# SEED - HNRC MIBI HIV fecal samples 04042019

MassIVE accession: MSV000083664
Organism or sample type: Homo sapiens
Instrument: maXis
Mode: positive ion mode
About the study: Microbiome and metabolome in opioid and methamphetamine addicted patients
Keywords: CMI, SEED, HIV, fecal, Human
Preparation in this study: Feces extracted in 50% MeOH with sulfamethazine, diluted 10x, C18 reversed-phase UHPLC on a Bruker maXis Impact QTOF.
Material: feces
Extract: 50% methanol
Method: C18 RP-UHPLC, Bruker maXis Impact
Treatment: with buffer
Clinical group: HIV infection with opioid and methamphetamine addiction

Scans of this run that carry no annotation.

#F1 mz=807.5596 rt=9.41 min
**Main peaks, above 20% of base peak** 807.5598
**Other peaks, below 20%** 227.2023 / 228.2053 / 804.5089

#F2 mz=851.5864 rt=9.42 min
**Main peaks, above 20% of base peak** 851.5865
**Other peaks, below 20%** 227.1999 / 361.2410 / 776.5793 / 848.6284

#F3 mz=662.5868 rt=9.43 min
**Main peaks, above 20% of base peak** 662.5878
**Other peaks, below 20%** 184.8901 / 358.2803 / 380.3333 / 381.3324 / 405.2582 / 447.7210 / 623.4005 / 625.4196 / 659.4343 / 660.5685

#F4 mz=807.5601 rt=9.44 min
**Main peaks, above 20% of base peak** 807.5591
**Other peaks, below 20%** 227.2023 / 228.2045

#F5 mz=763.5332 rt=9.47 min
**Main peaks, above 20% of base peak** 763.5333
**Other peaks, below 20%** 227.2034 / 228.2045

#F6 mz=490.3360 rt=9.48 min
**Main peaks, above 20% of base peak** 490.3357
**Other peaks, below 20%** 184.8886 / 208.0445 / 209.0524 / 472.3213

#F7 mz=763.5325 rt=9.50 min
**Main peaks, above 20% of base peak** 763.5330
**Other peaks, below 20%** 227.2009 / 228.2032

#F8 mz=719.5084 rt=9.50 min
**Main peaks, above 20% of base peak** 719.5068
**Other peaks, below 20%** 227.2010 / 228.2057 / 264.2684

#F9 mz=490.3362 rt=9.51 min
**Main peaks, above 20% of base peak** 490.3353
**Other peaks, below 20%** 184.8902 / 208.0440 / 472.3256

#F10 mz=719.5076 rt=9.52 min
**Main peaks, above 20% of base peak** 719.5071
**Other peaks, below 20%** 227.2026 / 264.2701

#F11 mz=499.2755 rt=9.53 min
**Main peaks, above 20% of base peak** 499.2758

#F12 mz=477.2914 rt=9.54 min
**Main peaks, above 20% of base peak** 253.0429 / 309.1068 / 365.1686
**Other peaks, below 20%** 80.9501 / 91.0555 / 147.1192 / 184.8925 / 185.8860 / 251.0441 / 254.0444 / 310.1071 / 406.2045

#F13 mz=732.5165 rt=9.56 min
**Main peaks, above 20% of base peak** 732.5182
**Other peaks, below 20%** 357.2770 / 452.2774 / 453.2836 / 454.2923 / 455.2950 / 657.4808 / 658.4976 / 729.5266 / 730.5161

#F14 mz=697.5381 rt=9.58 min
**Main peaks, above 20% of base peak** 339.2697 / 414.3001 / 415.3046 / 697.5372
**Other peaks, below 20%** 135.1190 / 147.1208 / 149.1323 / 158.0817 / 163.1477 / 175.1483 / 201.1663 / 211.1496 / 215.1797 / 227.2016 / 229.1590 / 229.1958 / 241.1947 / 243.2122 / 252.1623 / 306.2090 / 318.2102 / 321.2583 / 323.2555 / 340.2758 / 412.2880 / 413.2900 / 416.3062 / 680.5961

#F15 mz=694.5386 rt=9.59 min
**Main peaks, above 20% of base peak** 339.2680 / 414.3009 / 415.3036
**Other peaks, below 20%** 109.1027 / 147.1183 / 158.0823 / 161.1341 / 172.0997 / 175.1483 / 199.1490 / 201.1652 / 203.1795 / 213.1661 / 215.1813 / 229.1621 / 229.1971 / 243.1753 / 243.2121 / 252.1610 / 292.1915 / 304.1931 / 306.2088 / 318.2057 / 321.2585 / 322.2627 / 323.2574 / 340.2708 / 416.3022

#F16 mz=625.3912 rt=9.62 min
**Main peaks, above 20% of base peak** 622.0287 / 623.0326
**Other peaks, below 20%** 227.2021 / 393.9693 / 455.9915 / 475.9939 / 477.9888 / 540.0068 / 541.0068 / 558.0204 / 625.3943

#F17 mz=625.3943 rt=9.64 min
**Main peaks, above 20% of base peak** 622.0290 / 623.0322
**Other peaks, below 20%** 331.9547 / 393.9730 / 415.9733 / 455.9893 / 475.9955 / 477.9927 / 540.0083 / 541.0102 / 558.0176 / 625.3942

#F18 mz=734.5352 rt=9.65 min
**Main peaks, above 20% of base peak** 732.5198 / 734.5315
**Other peaks, below 20%** 93.0707 / 242.8509 / 268.3096 / 277.2152 / 310.3228 / 319.2452 / 323.2607 / 337.2526 / 339.2662 / 355.2662 / 357.2758 / 412.2888 / 413.2871 / 414.2961 / 430.2966 / 436.2857 / 437.2888 / 438.2946 / 454.2970 / 675.4280 / 716.5214 / 717.5320 / 718.5247 / 731.5419 / 732.3834 / 732.4283

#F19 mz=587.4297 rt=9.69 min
**Main peaks, above 20% of base peak** 587.4287
**Other peaks, below 20%** 184.8907 / 242.8466 / 266.2868 / 284.2996 / 475.3072 / 548.5438 / 549.5447 / 558.0159

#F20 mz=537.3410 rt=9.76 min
**Main peaks, above 20% of base peak** 537.3399
**Other peaks, below 20%** 236.2457 / 262.2533 / 281.3050 / 282.2785 / 283.2794 / 299.3071 / 408.7895 / 425.2231 / 497.2794 / 499.2690 / 535.3325

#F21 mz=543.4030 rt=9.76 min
**Main peaks, above 20% of base peak** 543.4007
**Other peaks, below 20%** 158.9634 / 256.2679 / 284.2927 / 431.2730 / 500.2781 / 540.5408

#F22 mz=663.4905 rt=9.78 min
**Main peaks, above 20% of base peak** 663.4924
**Other peaks, below 20%** 128.0323 / 165.0904 / 334.2368 / 349.2561 / 403.2606 / 414.3045 / 421.2692 / 422.2725 / 435.2805 / 530.4471 / 558.4548 / 559.4471 / 576.4623 / 577.4584 / 601.4867 / 625.4230 / 626.4257 / 627.4190 / 645.4842 / 646.4875 / 661.4750

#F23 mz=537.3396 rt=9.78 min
**Main peaks, above 20% of base peak** 537.3399
**Other peaks, below 20%** 80.9501 / 184.8892 / 281.2923 / 282.2799 / 283.2799 / 299.3075

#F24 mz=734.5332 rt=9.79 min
**Main peaks, above 20% of base peak** 734.5333
**Other peaks, below 20%** 452.2787 / 454.2941 / 455.2946 / 659.5061 / 660.4999 / 716.5236 / 731.8148 / 732.5124

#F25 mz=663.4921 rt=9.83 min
**Main peaks, above 20% of base peak** 663.4920
**Other peaks, below 20%** 128.0335 / 334.2346 / 335.2418 / 403.2575 / 421.2680 / 422.2722 / 423.2774 / 435.2844 / 439.2754 / 530.4559 / 558.4553 / 559.4567 / 576.4603 / 577.4641 / 578.4657 / 601.4894 / 602.5024 / 625.4069 / 645.4886 / 646.4863

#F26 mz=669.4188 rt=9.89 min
**Main peaks, above 20% of base peak** 669.4169
**Other peaks, below 20%** 80.9489 / 321.2599 / 414.3011 / 666.4896 / 667.4052 / 667.4821

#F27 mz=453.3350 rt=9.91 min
**Main peaks, above 20% of base peak** 187.0375 / 450.2909
**Other peaks, below 20%** 185.8965 / 188.0412 / 451.2916 / 453.3383

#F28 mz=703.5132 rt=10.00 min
**Main peaks, above 20% of base peak** 703.5121
**Other peaks, below 20%** 207.0353 / 288.1954 / 355.0769 / 415.3091 / 555.4479 / 670.4804 / 671.4885 / 700.4960 / 701.4655 / 701.5187

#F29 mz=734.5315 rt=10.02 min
**Main peaks, above 20% of base peak** 734.5325
**Other peaks, below 20%** 216.9234 / 419.2532 / 420.2539 / 436.2836 / 437.2861 / 452.2801 / 454.2919 / 659.4952 / 662.5198 / 669.4046 / 673.4662 / 677.5241 / 697.4903 / 698.4546 / 699.4929 / 700.5004 / 718.5394 / 719.5431 / 720.5497 / 731.4984 / 732.5162

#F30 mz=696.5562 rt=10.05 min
**Main peaks, above 20% of base peak** 339.2691 / 414.3010 / 415.3057 / 419.2512
**Other peaks, below 20%** 147.1189 / 158.0827 / 161.1309 / 163.1512 / 175.1506 / 199.1528 / 201.1646 / 203.1430 / 215.1786 / 216.1825 / 229.1589 / 229.1953 / 252.1606 / 266.1758 / 287.1972 / 304.1880 / 318.2069 / 321.2585 / 340.2735 / 341.2828 / 416.3120 / 420.2574 / 427.2625 / 669.4777

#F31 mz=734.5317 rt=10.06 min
**Main peaks, above 20% of base peak** 419.2534 / 734.5308
**Other peaks, below 20%** 80.9484 / 138.9060 / 337.2467 / 355.2683 / 397.2707 / 420.2559 / 436.2829 / 452.2817 / 675.4955 / 676.5035 / 677.5161 / 678.5074 / 697.4786 / 698.4822 / 699.4910 / 700.4991 / 701.5000 / 718.5350 / 719.5349 / 731.5073 / 732.5136

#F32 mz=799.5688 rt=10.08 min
**Main peaks, above 20% of base peak** 799.5689
**Other peaks, below 20%** 269.2470 / 307.2655 / 308.2668 / 738.5094

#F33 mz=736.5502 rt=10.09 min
**Main peaks, above 20% of base peak** 419.2562 / 697.4781 / 699.4936 / 718.5388 / 734.5325 / 736.5476
**Other peaks, below 20%** 187.0372 / 208.8943 / 307.2654 / 420.2564 / 436.2829 / 437.2796 / 460.2794 / 669.4118 / 675.4894 / 677.5114 / 678.5133 / 698.4733 / 700.4937 / 701.5027 / 719.5434 / 720.5440 / 733.5308 / 734.4595

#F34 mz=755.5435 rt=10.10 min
**Main peaks, above 20% of base peak** 755.5433
**Other peaks, below 20%** 178.1267 / 255.2112 / 269.2487 / 308.2654 / 419.2536 / 474.3489 / 475.3363 / 476.2747 / 539.4817 / 678.5788 / 696.5928 / 697.4845 / 697.5958 / 699.4918 / 700.4924 / 738.6025

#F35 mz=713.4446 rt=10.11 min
**Main peaks, above 20% of base peak** 713.4431
**Other peaks, below 20%** 123.1197 / 145.1026 / 147.1161 / 163.1469 / 227.1446 / 297.2287 / 309.2601 / 310.2623 / 311.2739 / 319.2455 / 337.1625 / 337.2566 / 338.2480 / 355.0742 / 355.2669 / 356.2673 / 357.2783 / 412.2868 / 414.2928 / 430.3016 / 436.2793 / 497.2752 / 710.5352 / 711.4294 / 711.4761 / 711.5248

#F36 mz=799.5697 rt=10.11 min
**Main peaks, above 20% of base peak** 799.5694
**Other peaks, below 20%** 195.1480 / 216.9230 / 269.2487 / 625.4212

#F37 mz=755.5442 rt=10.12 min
**Main peaks, above 20% of base peak** 755.5439
**Other peaks, below 20%** 135.0804 / 255.2135 / 269.2495 / 419.2548 / 474.3412 / 475.3432 / 476.2737 / 669.4831 / 678.5895 / 696.5983 / 697.5976 / 699.4906 / 700.4846 / 753.4904

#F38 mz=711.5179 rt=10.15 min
**Main peaks, above 20% of base peak** 711.5172
**Other peaks, below 20%** 201.1631 / 269.2483 / 309.2542 / 414.2972 / 709.1686

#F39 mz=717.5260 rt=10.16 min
**Main peaks, above 20% of base peak** 714.4474 / 714.5211 / 717.5291
**Other peaks, below 20%** 82.9453 / 414.3055 / 713.4485 / 713.5317 / 715.4518

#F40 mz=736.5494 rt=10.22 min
**Main peaks, above 20% of base peak** 736.5480
**Other peaks, below 20%** 436.2843 / 454.2936 / 455.2998 / 476.2731 / 661.5156 / 662.5233 / 718.5492 / 719.5388 / 732.5066 / 733.5175 / 734.5226

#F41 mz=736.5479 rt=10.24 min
**Main peaks, above 20% of base peak** 736.5486
**Other peaks, below 20%** 436.2806 / 454.2955 / 455.2932 / 456.2959 / 661.5144 / 662.5173 / 718.5317 / 719.5383 / 732.5074 / 733.5188 / 734.5284

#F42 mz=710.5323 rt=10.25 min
**Main peaks, above 20% of base peak** 339.2686 / 414.3000 / 710.5319
**Other peaks, below 20%** 135.1190 / 147.1187 / 149.1337 / 158.0837 / 161.1334 / 175.1510 / 201.1662 / 203.1448 / 203.1811 / 211.1503 / 215.1790 / 229.1597 / 229.1960 / 243.2136 / 252.1614 / 278.1782 / 304.1902 / 306.2034 / 318.2077 / 321.2572 / 322.2620 / 340.2753 / 415.3039 / 454.2918 / 708.1669

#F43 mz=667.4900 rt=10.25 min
**Main peaks, above 20% of base peak** 667.4917
**Other peaks, below 20%** 89.0600 / 133.0853 / 145.0589 / 269.2503 / 322.2733 / 345.2402 / 346.2442 / 361.2473 / 419.2246 / 628.4984 / 629.3737 / 664.4716 / 664.6052 / 665.6086

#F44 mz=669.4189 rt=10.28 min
**Main peaks, above 20% of base peak** 667.4921 / 669.4186
**Other peaks, below 20%** 145.0590 / 201.1579 / 414.3067 / 629.3781 / 630.3785 / 666.6170 / 667.6133 / 667.7774

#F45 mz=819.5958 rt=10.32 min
**Main peaks, above 20% of base peak** 819.5955
**Other peaks, below 20%** 283.2616 / 284.2683 / 476.2742 / 699.4933 / 758.5328 / 759.5349 / 760.5428 / 815.6066 / 816.4816 / 816.6022

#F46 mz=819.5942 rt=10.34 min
**Main peaks, above 20% of base peak** 819.5955
**Other peaks, below 20%** 283.2686 / 284.2670 / 309.2773 / 677.5093 / 678.5215 / 699.4919 / 700.4918 / 701.5008 / 740.3561 / 757.4614 / 758.5382 / 759.4573 / 759.5348 / 760.5333 / 815.5942 / 816.3999 / 816.4975 / 816.6080 / 817.4898 / 817.5460 / 817.6375

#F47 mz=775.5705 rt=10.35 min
**Main peaks, above 20% of base peak** 775.5695
**Other peaks, below 20%** 283.2639 / 637.4725 / 773.5838

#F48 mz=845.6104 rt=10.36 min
**Main peaks, above 20% of base peak** 845.6116
**Other peaks, below 20%** 309.2791 / 310.2798 / 311.2877 / 677.5123 / 678.5156 / 679.5151 / 842.6674

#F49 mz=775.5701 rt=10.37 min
**Main peaks, above 20% of base peak** 775.5702
**Other peaks, below 20%** 283.2642 / 284.2685 / 771.5853 / 772.5908 / 773.6086

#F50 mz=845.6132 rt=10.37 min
**Main peaks, above 20% of base peak** 845.6123
**Other peaks, below 20%** 216.9237 / 309.2825 / 310.2827 / 677.4351 / 677.5119 / 678.5150 / 679.5260 / 681.5484 / 842.9112

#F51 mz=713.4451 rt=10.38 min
**Main peaks, above 20% of base peak** 414.3013 / 419.2558 / 713.4467
**Other peaks, below 20%** 80.9501 / 159.1188 / 162.1378 / 201.1634 / 215.1851 / 217.1590 / 227.1810 / 229.1631 / 229.1947 / 245.1943 / 306.2057 / 321.2556 / 339.2690 / 340.2704 / 397.2706 / 415.3047 / 420.2617 / 653.5098 / 654.5170 / 655.5194 / 675.4945 / 676.4989 / 677.4795 / 711.8221
